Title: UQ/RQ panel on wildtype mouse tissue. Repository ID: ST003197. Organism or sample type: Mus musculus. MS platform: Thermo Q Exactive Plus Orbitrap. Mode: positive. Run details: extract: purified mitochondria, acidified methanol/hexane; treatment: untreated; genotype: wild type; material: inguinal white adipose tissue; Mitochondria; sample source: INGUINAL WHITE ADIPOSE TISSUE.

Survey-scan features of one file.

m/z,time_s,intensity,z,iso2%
880.621,583,1.4e4,-,-
842.664,583,1.4e4,-,-
653.782,583,1.3e4,-,-
900.566,583,1.3e4,-,-
623.742,583,4.2e4,-,-
895.742,583,3.8e4,-,-
613.720,583,3.4e4,-,-
630.787,583,3.1e4,-,-
893.724,583,3.1e4,-,-
689.736,583,2.9e4,-,-
700.775,583,2.6e4,-,-
836.580,583,2.5e4,-,-
614.720,583,2.4e4,-,-
696.666,583,2.0e4,-,-
620.767,583,2.0e4,-,-
698.649,583,1.9e4,-,-
662.724,583,1.9e4,-,-
817.598,583,1.8e4,-,-
695.678,583,1.7e4,-,-
693.697,583,1.7e4,-,-
694.689,583,1.6e4,-,-
829.632,583,1.6e4,-,-
656.990,583,1.5e4,-,-
901.566,583,1.5e4,-,-
656.695,583,1.5e4,-,-
841.661,583,1.5e4,-,-
742.653,583,1.4e4,-,-
807.587,583,1.4e4,-,-
624.734,584,3.2e4,-,-
834.606,584,2.5e4,-,-
688.736,584,2.4e4,-,-
677.702,584,2.2e4,-,-
692.732,584,2.1e4,-,-
682.699,584,2.1e4,-,-
818.592,584,2.0e4,-,-
657.685,584,2.0e4,-,-
756.711,584,1.8e4,-,-
706.710,584,1.8e4,-,-
615.717,584,1.8e4,-,-
667.657,584,1.7e4,-,-
776.574,584,1.6e4,-,-
625.397,584,1.5e4,1,-
628.789,584,1.4e4,-,-
698.763,584,1.4e4,-,-
637.767,584,1.4e4,-,-
751.621,584,1.3e4,-,-
679.701,584,2.9e4,-,-
608.775,584,2.0e4,-,-
752.556,584,1.9e4,-,-
726.689,584,1.8e4,-,-
683.693,584,1.7e4,-,-
952.574,584,1.7e4,-,-
758.700,584,1.6e4,-,-
802.623,584,1.6e4,-,-
744.684,584,1.5e4,-,-
684.205,584,1.4e4,-,-
616.788,584,1.4e4,-,-
745.675,584,1.3e4,-,-
823.608,584,1.3e4,-,-
657.987,584,2.1e4,-,-
604.780,584,2.0e4,-,-
734.575,584,1.8e4,-,-
832.610,584,1.6e4,-,-
894.708,584,1.5e4,-,-
773.693,584,1.5e4,-,-
670.768,584,1.3e4,-,-
603.786,584,1.3e4,-,-
789.624,584,2.5e4,-,-
873.744,584,2.3e4,-,-
846.611,584,1.9e4,-,-
867.695,584,1.7e4,-,-
898.762,584,1.5e4,-,-
807.587,584,1.5e4,-,-
618.782,584,1.5e4,-,-
785.606,584,1.5e4,-,-
619.773,584,1.7e4,-,-
847.618,584,1.4e4,-,-
811.593,585,1.6e4,-,-
688.728,585,1.3e4,-,-
954.792,585,4.8e4,-,-
900.748,585,4.7e4,-,-
870.706,585,1.7e4,1,-
601.529,585,1.5e4,-,-
902.763,585,2.6e4,1,-
834.606,585,2.2e4,-,-
926.764,585,2.1e4,-,-
886.768,585,2.0e4,-,-
792.561,585,1.7e4,-,-
872.721,585,6.1e4,1,-
901.751,585,2.6e4,-,-
744.554,585,1.8e4,-,-
898.736,585,1.4e4,1,-
806.567,586,1.6e4,-,-
759.577,586,1.5e4,-,-
786.599,586,3.6e4,-,-
810.599,586,3.1e4,-,-
762.597,586,2.1e4,-,-
782.570,586,1.3e4,-,-
752.553,586,2.0e4,1,-
787.591,586,1.7e4,-,-
